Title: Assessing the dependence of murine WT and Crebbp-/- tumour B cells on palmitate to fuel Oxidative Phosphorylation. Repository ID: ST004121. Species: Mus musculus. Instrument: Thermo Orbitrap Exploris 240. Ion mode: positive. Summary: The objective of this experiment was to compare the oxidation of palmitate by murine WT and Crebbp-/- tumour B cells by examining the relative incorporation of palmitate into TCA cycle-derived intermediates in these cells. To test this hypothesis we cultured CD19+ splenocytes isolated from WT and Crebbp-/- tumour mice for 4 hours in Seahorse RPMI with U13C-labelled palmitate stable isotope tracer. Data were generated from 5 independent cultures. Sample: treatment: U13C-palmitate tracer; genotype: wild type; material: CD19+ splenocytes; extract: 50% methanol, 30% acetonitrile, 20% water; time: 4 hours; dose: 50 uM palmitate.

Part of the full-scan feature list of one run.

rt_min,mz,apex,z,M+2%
0.04,100.076,6.0e6,-,-
0.08,95.061,1.5e6,-,-
0.10,100.076,5.9e6,-,-
0.16,212.095,3.1e7,-,-
0.22,95.061,1.5e6,-,-
0.33,171.113,3.5e6,-,-
0.35,100.076,5.6e6,-,-
0.41,100.076,5.6e6,-,-
0.44,85.076,1.6e6,-,-
0.44,98.071,9.6e5,-,-
0.52,95.061,1.4e6,-,-
0.63,161.107,2.3e6,-,-
0.69,171.113,3.5e6,-,-
0.71,212.095,3.4e7,-,-
0.77,112.087,2.2e6,-,-
0.77,95.061,1.5e6,-,-
0.79,100.076,5.4e6,-,-
0.79,161.107,2.3e6,-,-
0.85,212.095,3.5e7,-,-
0.88,95.061,1.5e6,-,-
0.96,85.076,1.6e6,-,-
0.96,103.087,1.0e6,-,-
0.97,100.076,5.5e6,-,-
0.97,234.077,4.0e6,-,-
1.00,171.113,3.5e6,-,-
1.04,212.095,3.7e7,-,-
1.14,104.071,2.3e6,-,-
1.16,212.095,5.1e7,-,-
1.16,194.085,1.5e6,-,-
1.21,836.544,4.7e6,1,29
1.21,812.544,2.9e6,1,-
1.21,840.576,1.0e6,1,15
1.22,788.544,2.5e6,1,43
1.24,628.196,1.1e6,1,52
1.24,698.499,1.1e6,1,-
1.25,654.332,3.1e7,1,8
1.25,638.337,2.0e7,1,8
1.25,621.311,4.0e6,1,8
1.25,764.523,2.7e6,1,-
1.25,72.704,1.6e6,-,-
1.25,774.544,1.4e6,1,-
1.25,554.176,1.3e6,1,23
1.25,70.926,1.0e6,-,-
1.27,768.555,8.2e6,1,12
1.27,748.528,6.8e6,1,-
1.27,792.555,2.7e6,1,-
1.27,750.545,2.4e6,1,-
1.27,766.539,2.4e6,1,-
1.27,670.468,1.9e6,1,-
1.27,776.560,1.2e6,1,-
1.27,536.166,1.1e6,1,23
1.27,742.540,9.6e5,1,-
1.28,548.301,1.4e7,1,7
1.28,806.570,8.1e6,1,-
1.28,531.274,6.1e6,1,7
1.28,724.528,5.0e6,1,-
1.28,637.306,3.5e6,1,10
1.28,740.523,3.4e6,1,-
1.28,832.586,2.3e6,1,-
1.28,752.560,2.3e6,1,-
1.28,256.850,2.0e6,-,-
1.28,824.638,1.9e6,1,-
1.28,797.622,1.8e6,-,-
1.28,822.622,1.7e6,1,-
1.28,830.570,1.4e6,1,-
1.28,716.523,1.3e6,1,-
1.30,782.570,4.0e7,1,-
1.30,808.586,1.4e7,1,-
1.30,794.606,1.0e7,1,14
1.30,768.590,4.2e6,-,-
1.30,792.591,3.2e6,1,-
1.30,780.555,3.0e6,1,-
1.30,202.078,2.6e6,-,-
1.30,818.607,2.6e6,1,-
1.30,744.555,2.2e6,1,-
1.30,86.952,1.9e6,-,-
1.30,384.772,1.8e6,2,-
1.30,826.656,1.4e6,1,60
1.31,798.624,8.9e6,1,22
1.31,834.602,3.7e6,1,-
1.31,756.555,3.4e6,1,-
1.31,84.286,2.0e6,-,-
1.33,758.570,4.1e7,1,-
1.33,810.601,1.8e7,1,16
1.33,742.637,5.1e6,1,-
1.33,730.539,2.2e6,1,-
1.33,836.617,1.7e6,1,-
1.33,84.510,1.2e6,-,-
1.33,746.570,1.0e6,1,-
1.34,760.586,2.4e7,-,-
1.34,732.555,1.6e7,1,-
1.34,786.602,1.6e7,1,11
1.34,784.586,1.4e7,1,-
1.34,774.623,4.8e6,1,-
1.34,718.575,2.4e6,1,-
1.34,764.661,2.3e6,-,-
1.34,391.284,2.2e6,1,-
1.34,769.593,2.1e6,-,-
1.34,770.607,1.9e6,1,-
1.34,390.322,1.8e6,-,-
1.34,741.640,1.3e6,-,-
1.34,460.270,1.2e6,-,-
1.34,355.284,1.1e6,-,-
1.36,734.571,1.3e7,1,12
1.36,746.607,9.2e6,1,40
1.36,776.640,7.2e6,1,-
1.36,766.677,6.9e6,1,4
1.36,706.539,5.1e6,1,10
1.36,744.591,3.7e6,1,-
1.36,811.669,2.1e6,-,-
1.36,765.674,1.7e6,-,-
1.36,736.640,1.3e6,1,-
1.36,450.379,1.2e6,1,-
1.36,397.201,1.1e6,-,-
1.38,750.624,4.4e6,1,8
1.39,415.212,1.2e8,1,4
1.39,432.238,1.0e8,1,4
1.39,761.589,1.1e7,1,-
1.39,281.138,4.0e6,1,-
1.39,770.501,2.1e6,1,13
1.39,119.085,2.1e6,1,-
1.39,422.348,1.7e6,1,-
1.39,387.193,1.2e6,1,-
1.39,331.284,1.2e6,-,-
1.39,798.533,1.1e6,-,-
1.41,703.575,5.8e6,1,17
1.41,685.578,4.3e6,-,-
1.41,437.194,1.1e6,1,-
1.44,714.606,1.8e7,1,-
1.44,686.574,1.7e7,1,10
1.44,713.609,4.3e6,-,-
1.44,813.685,2.2e6,1,-
1.44,812.674,1.0e6,-,-
1.47,228.196,1.2e6,1,-
1.48,524.371,3.8e7,1,5
1.48,522.356,3.3e6,1,-
1.48,510.356,2.8e6,1,-
1.48,416.396,1.1e6,-,-
1.50,100.076,5.8e6,-,-
1.50,400.342,4.2e6,1,-
1.51,496.340,4.6e7,1,4
1.53,482.324,1.0e6,1,-
1.54,372.311,1.7e6,1,-
1.54,482.361,1.0e6,1,-
1.56,343.296,1.1e6,-,-
1.57,239.139,2.5e6,1,-
1.57,185.128,1.2e6,-,-
1.57,228.123,1.1e6,-,-
1.59,114.091,3.6e6,-,-
1.59,112.087,3.1e6,-,-
1.59,192.159,1.3e6,1,-
1.61,185.097,3.4e6,1,-
1.61,186.124,1.7e6,-,-
1.62,171.113,1.4e7,1,-
1.62,190.107,1.3e6,1,-
1.65,220.118,1.7e6,1,21
1.67,95.061,2.9e6,-,-
1.68,212.095,1.5e8,1,5
1.68,234.077,1.4e7,1,5
1.68,104.071,7.4e6,1,-
1.68,112.087,4.2e6,-,-
1.68,194.085,3.3e6,1,5
1.68,194.118,2.9e6,-,-
1.68,118.086,1.4e6,1,-
1.68,578.274,1.0e6,-,-
1.70,369.352,1.7e6,1,-
1.70,250.051,1.5e6,-,-
1.70,192.138,9.8e5,-,-
1.71,213.095,1.2e6,-,-
1.73,212.102,1.2e6,-,-
1.74,95.061,2.8e6,1,-
1.76,423.183,4.6e6,1,8
1.76,656.253,2.4e6,1,11
1.76,315.159,1.5e6,-,-
1.79,212.089,1.1e6,-,-
1.80,445.165,6.0e6,1,9
1.84,118.086,1.1e6,-,-
1.90,100.076,5.2e6,-,-
1.91,496.340,2.3e6,1,5
2.16,100.076,5.2e6,-,-
2.33,161.107,2.1e6,-,-
2.42,85.076,2.5e6,-,-
2.42,98.071,1.2e6,-,-
2.45,100.076,6.3e6,-,-
2.47,161.107,8.5e6,-,-
2.47,108.081,1.5e6,-,-
2.47,150.128,1.4e6,-,-
2.50,122.097,3.5e6,-,-
2.51,164.143,1.7e6,-,-
2.53,703.575,1.1e6,-,-
2.54,100.076,5.6e6,-,-
2.56,147.092,7.0e6,1,-
2.56,85.076,2.3e6,-,-
2.59,161.107,1.3e7,1,1
2.59,175.123,5.2e6,1,-
2.59,122.097,4.2e6,1,-
2.59,108.081,2.1e6,-,-
2.59,400.244,1.7e6,1,-
2.59,813.685,1.0e6,1,14
2.61,100.076,6.3e6,-,-
2.61,136.112,2.0e6,-,-
2.61,164.143,1.9e6,-,-
2.61,150.128,1.7e6,1,-
2.62,496.340,4.9e7,1,4
2.62,524.371,3.5e7,1,6
2.62,522.356,2.9e6,1,-
2.62,302.305,2.8e6,1,-
2.62,510.356,2.8e6,1,-
2.62,400.342,2.4e6,1,-
2.62,482.324,1.7e6,1,-
2.62,151.097,1.5e6,-,-
2.62,118.086,1.5e6,-,-
2.62,707.428,1.2e6,1,-
2.62,482.361,1.1e6,-,-
2.62,372.311,1.1e6,-,-
2.62,318.359,1.1e6,-,-
2.64,185.097,9.3e6,1,1
2.64,326.378,6.6e6,1,-
2.64,239.139,4.9e6,1,-
2.64,228.123,2.9e6,-,-
2.64,96.045,2.1e6,-,-
2.64,187.108,1.7e6,-,-
2.64,110.065,1.7e6,-,-
2.64,260.186,1.5e6,-,-
2.64,262.144,1.4e6,-,-
2.64,380.174,1.3e6,-,-
2.65,171.113,4.5e6,-,-
2.65,104.071,2.9e6,-,-
2.68,246.170,9.9e5,1,-
2.70,212.095,3.9e7,-,-
2.70,112.087,2.9e6,-,-
2.70,170.081,1.2e6,1,-
2.74,161.107,2.4e6,-,-
2.81,212.095,4.1e7,-,-
2.81,95.061,1.9e6,-,-
2.85,100.076,5.0e6,-,-
2.85,161.107,2.4e6,-,-
2.87,95.061,1.8e6,-,-
2.87,304.300,1.5e6,1,3
2.91,161.107,2.2e6,-,-
2.91,95.061,1.8e6,-,-
2.93,100.076,5.0e6,-,-
2.93,234.077,3.6e6,-,-
2.95,171.113,3.0e6,-,-
2.95,232.154,1.5e6,1,7
2.98,220.118,2.3e6,1,-
2.99,112.087,2.8e6,-,-
3.05,161.107,2.3e6,-,-
3.10,212.095,4.1e7,-,-
3.13,268.104,1.7e6,1,-
3.23,100.076,5.5e6,-,-
3.23,161.107,2.5e6,-,-
3.26,171.113,3.1e6,-,-
3.30,104.071,2.8e6,-,-
3.30,204.123,2.1e6,-,-
3.30,95.061,1.4e6,-,-
3.34,100.076,5.2e6,-,-
3.34,234.077,3.1e6,-,-
3.35,161.107,2.4e6,-,-
3.37,100.076,5.6e6,-,-
3.44,95.061,1.2e6,-,-
3.46,212.095,4.2e7,-,-
3.48,85.076,1.3e6,-,-
3.52,100.076,5.6e6,-,-
3.54,171.113,3.4e6,-,-
3.57,212.095,4.0e7,-,-
3.57,161.107,2.5e6,-,-
3.62,171.113,3.5e6,-,-
3.65,212.095,4.0e7,-,-
3.66,166.086,1.5e6,1,-
3.69,104.071,2.9e6,-,-
3.69,161.107,2.4e6,-,-
3.72,171.113,3.4e6,-,-
3.72,112.087,2.0e6,-,-
3.75,100.076,5.7e6,-,-
3.80,171.113,3.3e6,-,-
3.80,112.087,2.0e6,-,-
3.80,95.061,1.3e6,-,-
3.83,212.095,3.9e7,-,-
3.83,161.107,2.5e6,-,-
3.85,104.071,3.0e6,-,-
3.90,239.106,4.9e6,-,-
3.91,100.076,5.3e6,-,-
3.91,171.113,3.4e6,-,-
3.99,239.106,1.1e7,-,-
4.03,95.061,1.5e6,-,-
4.05,239.106,1.3e7,1,4
4.05,261.088,1.2e6,1,5
4.07,450.194,3.8e6,1,10
4.07,161.107,2.6e6,-,-
4.10,100.076,5.8e6,-,-
4.11,212.095,4.0e7,-,-
4.11,171.113,3.4e6,-,-
4.19,212.095,4.1e7,-,-
4.19,100.076,5.9e6,-,-
4.19,85.076,1.6e6,-,-
4.24,171.113,3.4e6,-,-
4.24,132.102,2.4e6,-,-
4.24,112.087,2.3e6,-,-
4.25,104.071,2.9e6,-,-
4.27,95.061,1.4e6,-,-
4.27,103.087,1.2e6,-,-
4.30,212.095,4.2e7,-,-
4.30,205.127,1.3e6,-,-
4.31,132.102,3.2e6,1,-
4.31,161.107,2.5e6,-,-
4.33,112.087,2.2e6,-,-
4.41,171.113,3.5e6,-,-
4.42,100.076,5.7e6,-,-
4.44,112.087,2.2e6,-,-
4.45,98.071,2.1e6,-,-
4.45,85.076,1.9e6,-,-
4.45,103.087,1.0e6,-,-
4.50,171.113,3.6e6,-,-
4.52,204.123,4.7e7,1,-
4.53,206.130,1.7e7,1,1
4.56,118.086,4.1e6,-,-
4.61,104.071,3.2e6,-,-
4.63,212.095,4.0e7,-,-
4.63,118.086,6.5e6,-,-
4.66,161.107,2.5e6,-,-
4.69,118.086,7.2e6,1,-
4.69,100.076,5.9e6,-,-
4.69,132.102,3.2e6,1,-
4.69,104.071,2.9e6,-,-
4.72,161.107,2.3e6,-,-
4.78,212.095,4.2e7,-,-
4.78,100.076,5.4e6,-,-
4.78,95.061,1.6e6,-,-
4.78,175.123,1.3e6,-,-
4.78,194.085,1.0e6,-,-
4.81,171.113,3.6e6,-,-
4.84,95.061,1.5e6,-,-
4.86,100.076,5.8e6,-,-
4.91,212.095,4.3e7,-,-
4.94,112.087,2.4e6,-,-
4.94,150.058,1.2e6,1,5
4.94,194.085,9.6e5,-,-
4.97,212.095,5.0e7,-,-
4.97,100.076,5.8e6,-,-
4.97,171.113,3.9e6,-,-
4.97,95.061,1.8e6,-,-
5.01,248.149,1.4e6,1,20
5.03,100.076,5.5e6,-,-
5.08,104.071,3.5e6,-,-
5.09,171.113,4.1e6,-,-
5.17,100.076,5.6e6,-,-
5.17,194.085,1.1e6,-,-
5.25,171.113,4.4e6,-,-
5.25,112.087,2.6e6,-,-
5.25,95.061,1.7e6,-,-
5.25,194.085,1.1e6,-,-
5.26,212.095,4.8e7,-,-
5.34,100.076,5.5e6,-,-
5.36,194.085,1.1e6,-,-
5.36,194.118,9.6e5,-,-
5.40,100.076,5.4e6,-,-
5.45,194.118,9.8e5,-,-
5.47,212.095,5.7e7,-,-
5.47,171.113,4.9e6,-,-
5.47,112.087,3.1e6,-,-
5.48,104.071,4.0e6,-,-
5.48,95.061,2.0e6,-,-
5.54,104.071,3.8e6,-,-
5.54,194.085,1.3e6,-,-
5.61,126.137,5.9e6,-,-
5.62,161.107,1.8e6,-,-
5.65,80.131,2.6e6,-,-
5.67,194.085,2.5e6,-,-
5.68,194.118,1.0e6,-,-
5.71,80.131,7.0e6,-,-
5.71,100.076,5.7e6,-,-
5.73,125.130,1.2e6,1,-
5.75,161.107,1.7e6,-,-
5.76,126.136,4.9e7,1,1
5.76,80.131,1.0e7,1,-
5.76,234.077,3.9e6,-,-
5.76,445.165,1.8e6,-,-
5.76,118.086,1.6e6,1,-
5.78,212.095,9.4e7,-,-
5.78,171.113,5.5e6,1,-
5.78,112.087,2.9e6,-,-
5.78,125.130,1.4e6,-,-
5.79,126.136,5.4e7,1,1
5.79,194.085,2.6e6,1,-
5.81,80.131,1.0e7,1,-
5.84,194.085,2.4e6,-,-
5.84,116.071,1.4e6,-,-
5.85,80.131,8.4e6,-,-
5.87,126.137,3.7e7,-,-
5.87,85.076,1.1e6,-,-
5.87,103.087,1.1e6,-,-
5.90,112.087,3.0e6,-,-
5.92,95.061,2.1e6,-,-
5.95,100.076,5.4e6,-,-
5.95,161.107,1.5e6,-,-
5.96,116.071,1.4e7,1,2
5.98,100.076,5.4e6,-,-
6.03,95.061,2.1e6,-,-
6.06,112.087,2.8e6,-,-
